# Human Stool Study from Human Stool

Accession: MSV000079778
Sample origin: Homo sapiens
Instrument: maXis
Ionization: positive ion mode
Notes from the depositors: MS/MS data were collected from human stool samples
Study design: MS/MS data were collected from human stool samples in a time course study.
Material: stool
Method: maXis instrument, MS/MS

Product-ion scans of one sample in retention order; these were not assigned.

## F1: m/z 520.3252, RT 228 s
• 133.083 → 100
• 177.108 → 53
• 503.298 → 18
• 221.134 → 14
• 134.086 → 11
• 504.300 → 6
• 136.072 → 6
• 309.186 → 5
• 249.090 → 4
• 291.115 → 4

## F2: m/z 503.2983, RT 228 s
• 133.083 → 100
• 136.073 → 35
• 177.107 → 34
• 120.080 → 22
• 257.083 → 19
• 221.141 → 18
• 129.099 → 17
• 164.065 → 17
• 110.071 → 15
• 180.099 → 14
• 290.105 → 14
• 501.210 → 13
• 197.124 → 13
• 261.123 → 12
• 141.057 → 12
• 487.191 → 11
• 269.110 → 11
• 362.135 → 11

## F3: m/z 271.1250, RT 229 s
• 164.996 → 100
• 189.041 → 52
• 91.050 → 50
• 233.068 → 48
• 152.055 → 36
• 207.054 → 32
• 100.991 → 31
• 145.016 → 30
• 146.984 → 29
• 196.077 → 27
• 139.047 → 24
• 227.071 → 24
• 184.070 → 23
• 111.058 → 23
• 155.117 → 22
• 251.103 → 21
• 180.137 → 20
• 181.055 → 20

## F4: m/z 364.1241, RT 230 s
• 346.113 → 100
• 364.123 → 93
• 217.038 → 67
• 257.067 → 43
• 347.115 → 24
• 173.125 → 14
• 275.077 → 11
• 229.073 → 8
• 180.106 → 8
• 218.042 → 7
• 362.191 → 7
• 254.116 → 6
• 136.075 → 6
• 300.130 → 6
• 326.135 → 6
• 130.081 → 6
• 233.092 → 6
• 121.095 → 6

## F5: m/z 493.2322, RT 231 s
• 136.073 → 100
• 408.136 → 92
• 171.106 → 77
• 201.120 → 72
• 251.126 → 71
• 425.268 → 70
• 351.079 → 68
• 120.077 → 64
• 246.103 → 63
• 203.078 → 56
• 173.129 → 54
• 215.100 → 53
• 261.155 → 53
• 272.111 → 52
• 175.080 → 51
• 312.105 → 51
• 148.109 → 51
• 281.126 → 51

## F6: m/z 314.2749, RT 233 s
• 142.121 → 100
• 314.276 → 22
• 156.137 → 14
• 143.121 → 10
• 230.217 → 6
• 213.194 → 4
• 297.249 → 4

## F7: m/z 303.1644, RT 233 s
• 180.100 → 100
• 136.071 → 47
• 120.080 → 30
• 121.084 → 30
• 185.049 → 29
• 158.094 → 27
• 147.039 → 26
• 144.076 → 25
• 148.078 → 25
• 163.105 → 25
• 258.113 → 25
• 182.094 → 24
• 242.108 → 24
• 287.075 → 23
• 164.070 → 23
• 172.071 → 22
• 124.072 → 21
• 240.092 → 21

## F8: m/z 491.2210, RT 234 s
• 201.122 → 100
• 180.099 → 53
• 136.071 → 52
• 129.100 → 51
• 216.090 → 50
• 156.093 → 48
• 489.249 → 44
• 120.080 → 43
• 351.186 → 42
• 116.070 → 41
• 474.202 → 40
• 188.104 → 39
• 225.125 → 39
• 348.145 → 39
• 282.143 → 38
• 472.221 → 38
• 185.092 → 38
• 262.118 → 37

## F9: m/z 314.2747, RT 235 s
• 142.121 → 100
• 156.137 → 14
• 314.273 → 14
• 120.079 → 11
• 143.126 → 11
• 107.048 → 8
• 251.069 → 8
• 180.100 → 6
• 176.108 → 6
• 117.064 → 5
• 229.039 → 5
• 130.085 → 5
• 137.029 → 5
• 267.108 → 5
• 235.096 → 5
• 138.092 → 5
• 153.067 → 5
• 156.171 → 4

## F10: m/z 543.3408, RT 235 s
• 185.126 → 100
• 143.114 → 69
• 177.109 → 66
• 157.130 → 54
• 133.085 → 51
• 171.108 → 49
• 215.136 → 47
• 199.175 → 47
• 185.163 → 43
• 243.135 → 42
• 284.184 → 42
• 186.125 → 39
• 120.078 → 35
• 157.094 → 35
• 229.151 → 34
• 341.210 → 34
• 260.154 → 33
• 229.121 → 33

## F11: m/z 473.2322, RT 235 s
• 473.237 → 100
• 312.120 → 68
• 205.091 → 65
• 243.135 → 54
• 120.080 → 53
• 129.099 → 52
• 215.136 → 52
• 229.114 → 49
• 368.175 → 45
• 470.225 → 45
• 223.076 → 42
• 199.178 → 42
• 206.112 → 41
• 130.086 → 39
• 410.198 → 38
• 177.068 → 38
• 166.086 → 37
• 297.117 → 37

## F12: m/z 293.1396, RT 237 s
• 145.015 → 100
• 189.040 → 88
• 277.092 → 79
• 271.123 → 74
• 163.027 → 71
• 233.065 → 66
• 293.141 → 64
• 161.060 → 57
• 207.051 → 56
• 160.047 → 52
• 147.042 → 44
• 201.087 → 43
• 183.077 → 40
• 120.077 → 40
• 123.045 → 39
• 160.068 → 38
• 228.101 → 37
• 100.989 → 36
